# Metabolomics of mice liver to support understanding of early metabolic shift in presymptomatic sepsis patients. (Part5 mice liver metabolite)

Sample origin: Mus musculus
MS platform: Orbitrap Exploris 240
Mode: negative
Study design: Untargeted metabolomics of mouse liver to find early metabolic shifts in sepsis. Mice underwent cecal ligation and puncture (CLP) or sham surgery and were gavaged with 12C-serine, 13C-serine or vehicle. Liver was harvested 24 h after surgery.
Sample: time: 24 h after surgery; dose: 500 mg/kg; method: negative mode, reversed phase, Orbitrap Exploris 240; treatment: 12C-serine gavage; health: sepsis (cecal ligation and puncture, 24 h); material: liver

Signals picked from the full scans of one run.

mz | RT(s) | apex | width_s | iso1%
279.920 | 76 | 5.2e4 | 2 | -
265.949 | 76 | 5.2e4 | 3 | -
244.877 | 76 | 4.9e4 | 2 | -
328.924 | 76 | 4.5e4 | 3 | -
362.905 | 76 | 4.4e4 | 3 | -
246.874 | 76 | 4.3e4 | 2 | -
185.875 | 76 | 4.2e4 | 4 | -
187.038 | 76 | 3.9e4 | 3 | -
387.117 | 76 | 3.7e4 | 5 | -
183.879 | 76 | 3.6e4 | 3 | -
412.031 | 76 | 3.6e4 | 4 | -
249.978 | 76 | 3.3e4 | 3 | -
273.931 | 76 | 3.2e4 | 2 | -
194.103 | 76 | 1.8e5 | 3 | -
277.973 | 76 | 1.5e5 | 5 | -
323.060 | 76 | 1.3e5 | 3 | -
209.067 | 76 | 7.9e4 | 3 | -
247.810 | 76 | 6.6e4 | 3 | -
249.020 | 76 | 6.6e4 | 4 | -
247.040 | 76 | 5.3e4 | 2 | -
295.025 | 76 | 4.9e4 | 4 | -
180.879 | 76 | 3.3e4 | 3 | -
159.869 | 77 | 1.3e5 | 4 | -
308.099 | 77 | 1.1e5 | 3 | -
178.880 | 77 | 6.4e4 | 3 | -
297.955 | 77 | 6.1e4 | 4 | -
203.067 | 77 | 6.1e4 | 3 | -
260.089 | 77 | 3.7e4 | 5 | -
165.844 | 78 | 9.9e4 | 5 | -
179.842 | 78 | 6.9e4 | 5 | -
141.868 | 78 | 5.0e4 | 10 | -
131.083 | 78 | 4.8e4 | 3 | -
177.845 | 78 | 4.6e4 | 5 | -
221.842 | 78 | 2.0e5 | 18 | -
187.861 | 78 | 1.5e5 | 12 | -
183.848 | 78 | 1.4e5 | 12 | -
293.013 | 78 | 1.2e5 | 3 | -
333.932 | 78 | 1.0e5 | 5 | -
189.858 | 78 | 1.0e5 | 9 | -
185.845 | 78 | 9.2e4 | 12 | -
275.002 | 78 | 8.8e4 | 3 | -
238.858 | 78 | 6.8e4 | 6 | -
335.929 | 78 | 6.7e4 | 5 | -
161.009 | 78 | 6.7e4 | 3 | -
240.855 | 78 | 5.8e4 | 4 | -
218.817 | 78 | 4.8e4 | 5 | -
220.814 | 78 | 4.8e4 | 7 | -
228.846 | 78 | 4.5e4 | 8 | -
203.844 | 78 | 4.3e4 | 5 | -
142.999 | 78 | 3.5e4 | 3 | -
181.838 | 78 | 3.3e4 | 5 | -
277.904 | 79 | 1.4e5 | 3 | -
239.931 | 79 | 1.2e5 | 4 | -
271.915 | 79 | 7.0e4 | 5 | -
214.996 | 79 | 6.4e4 | 3 | -
244.142 | 79 | 6.3e4 | 3 | -
357.104 | 79 | 5.7e4 | 3 | -
293.968 | 79 | 5.1e4 | 3 | -
296.917 | 79 | 4.1e4 | 4 | -
285.936 | 79 | 3.7e4 | 4 | -
247.963 | 80 | 1.5e5 | 4 | -
283.939 | 80 | 1.5e5 | 4 | -
149.045 | 80 | 6.6e4 | 4 | -
177.040 | 80 | 6.4e4 | 3 | -
265.929 | 80 | 4.8e4 | 3 | -
264.895 | 80 | 3.8e4 | 4 | -
345.863 | 80 | 2.1e5 | 3 | -
220.083 | 80 | 2.0e5 | 3 | -
346.944 | 80 | 1.9e5 | 3 | -
347.860 | 80 | 1.8e5 | 3 | -
319.000 | 80 | 1.6e5 | 3 | 12
110.985 | 80 | 1.3e5 | 3 | -
380.924 | 80 | 1.2e5 | 4 | -
382.921 | 80 | 1.0e5 | 4 | -
266.088 | 80 | 7.4e4 | 3 | -
226.921 | 80 | 6.8e4 | 3 | -
313.881 | 80 | 6.8e4 | 4 | -
284.947 | 80 | 6.7e4 | 2 | -
175.072 | 80 | 6.1e4 | 3 | -
354.976 | 80 | 6.0e4 | 3 | -
247.986 | 80 | 5.4e4 | 3 | -
228.918 | 80 | 5.3e4 | 3 | -
246.978 | 80 | 5.2e4 | 3 | -
254.986 | 80 | 5.2e4 | 3 | -
233.078 | 80 | 5.0e4 | 3 | -
405.917 | 80 | 4.8e4 | 3 | -
216.099 | 80 | 4.5e4 | 3 | -
384.073 | 80 | 3.8e4 | 2 | -
307.892 | 80 | 3.7e4 | 3 | -
290.046 | 80 | 3.6e4 | 3 | -
152.002 | 81 | 1.4e5 | 3 | -
306.083 | 81 | 5.2e4 | 3 | -
365.005 | 81 | 5.1e4 | 3 | -
368.059 | 82 | 5.3e4 | 3 | -
189.957 | 82 | 1.5e5 | 3 | -
181.925 | 82 | 1.2e5 | 3 | -
225.934 | 82 | 1.0e5 | 3 | -
114.031 | 82 | 6.5e4 | 3 | -
235.963 | 82 | 4.7e4 | 3 | -
254.935 | 82 | 4.3e4 | 3 | -
227.930 | 82 | 3.7e4 | 5 | -
256.933 | 82 | 3.6e4 | 3 | -
189.088 | 83 | 9.8e4 | 3 | -
300.040 | 83 | 9.4e4 | 3 | -
126.881 | 84 | 2.2e5 | 4 | -
170.871 | 84 | 1.9e5 | 11 | -
146.082 | 84 | 1.8e5 | 3 | -
152.120 | 84 | 1.7e5 | 3 | -
136.910 | 84 | 1.6e5 | 5 | -
128.878 | 84 | 1.4e5 | 11 | -
172.868 | 84 | 1.2e5 | 12 | -
349.868 | 84 | 6.5e4 | 4 | -
105.019 | 84 | 5.4e4 | 3 | -
138.907 | 84 | 4.9e4 | 9 | -
246.955 | 84 | 4.5e4 | 3 | -
92.920 | 84 | 3.6e4 | 4 | -
98.907 | 84 | 3.3e4 | 10 | -
180.900 | 84 | 1.1e5 | 14 | -
261.073 | 84 | 9.3e4 | 3 | -
256.955 | 84 | 8.5e4 | 16 | -
558.065 | 84 | 8.1e4 | 3 | -
210.885 | 84 | 4.4e4 | 4 | -
212.882 | 84 | 3.7e4 | 4 | -
197.890 | 84 | 3.5e4 | 5 | -
265.851 | 85 | 5.9e4 | 16 | -
182.897 | 85 | 4.6e4 | 6 | -
285.909 | 85 | 3.3e4 | 11 | -
233.078 | 86 | 4.9e4 | 3 | -
267.848 | 86 | 4.1e4 | 16 | -
334.838 | 86 | 3.6e4 | 7 | -
219.863 | 86 | 1.7e5 | 8 | -
187.874 | 86 | 1.6e5 | 8 | -
129.867 | 86 | 1.3e5 | 9 | -
189.870 | 86 | 1.1e5 | 8 | -
213.873 | 86 | 9.6e4 | 10 | -
165.844 | 86 | 9.5e4 | 8 | -
123.878 | 86 | 8.5e4 | 8 | -
143.884 | 86 | 7.8e4 | 8 | -
173.926 | 86 | 6.0e4 | 14 | -
283.856 | 86 | 5.4e4 | 3 | -
145.881 | 86 | 5.2e4 | 8 | -
265.890 | 86 | 4.6e4 | 3 | -
301.906 | 86 | 4.3e4 | 3 | -
157.863 | 86 | 3.9e4 | 4 | -
141.913 | 86 | 3.6e4 | 12 | -
153.913 | 87 | 1.0e5 | 10 | -
343.995 | 87 | 8.1e4 | 26 | -
91.912 | 87 | 6.8e4 | 10 | -
231.871 | 87 | 6.0e4 | 18 | -
271.895 | 87 | 4.5e4 | 3 | -
103.920 | 87 | 4.1e4 | 12 | -
302.147 | 87 | 4.1e4 | 3 | -
119.908 | 87 | 3.9e4 | 8 | -
160.061 | 88 | 1.8e5 | 3 | -
308.971 | 88 | 1.6e5 | 6 | -
249.958 | 88 | 1.2e5 | 2 | -
267.994 | 88 | 1.2e5 | 2 | -
283.078 | 88 | 1.0e5 | 5 | -
159.077 | 88 | 9.3e4 | 3 | -
258.056 | 88 | 9.2e4 | 5 | -
258.978 | 88 | 7.3e4 | 2 | -
310.968 | 88 | 4.5e4 | 6 | -
203.067 | 88 | 3.8e4 | 3 | -
405.916 | 88 | 3.7e4 | 3 | -
150.983 | 88 | 3.2e4 | 12 | -
259.986 | 88 | 1.8e5 | 3 | -
173.057 | 88 | 9.7e4 | 3 | -
580.850 | 88 | 6.3e4 | 3 | -
266.088 | 88 | 3.5e4 | 4 | -
128.035 | 89 | 3.5e4 | 3 | -
237.934 | 90 | 2.3e5 | 3 | -
275.907 | 90 | 2.2e5 | 3 | -
319.000 | 90 | 1.5e5 | 5 | -
239.930 | 90 | 8.6e4 | 5 | -
511.793 | 90 | 6.9e4 | 15 | -
149.046 | 90 | 5.6e4 | 3 | -
277.905 | 90 | 3.3e4 | 4 | -
365.005 | 91 | 1.5e5 | 3 | 10
380.924 | 91 | 1.3e5 | 3 | -
382.921 | 91 | 1.2e5 | 3 | -
220.083 | 91 | 1.0e5 | 5 | -
119.035 | 91 | 8.4e4 | 3 | -
367.954 | 91 | 6.5e4 | 3 | -
178.880 | 91 | 6.1e4 | 6 | -
348.941 | 91 | 4.8e4 | 3 | -
101.024 | 91 | 4.0e4 | 6 | -
336.052 | 91 | 3.7e4 | 3 | -
223.840 | 91 | 3.5e4 | 17 | -
342.952 | 91 | 3.4e4 | 3 | -
229.874 | 91 | 1.7e5 | 14 | -
199.899 | 91 | 1.4e5 | 10 | -
148.879 | 91 | 8.5e4 | 6 | -
228.846 | 91 | 7.3e4 | 8 | -
293.885 | 91 | 6.7e4 | 6 | -
230.843 | 91 | 5.4e4 | 8 | -
210.879 | 91 | 5.2e4 | 4 | -
169.907 | 91 | 5.2e4 | 9 | -
220.909 | 91 | 5.1e4 | 5 | -
257.914 | 91 | 4.8e4 | 14 | -
240.872 | 91 | 4.7e4 | 5 | -
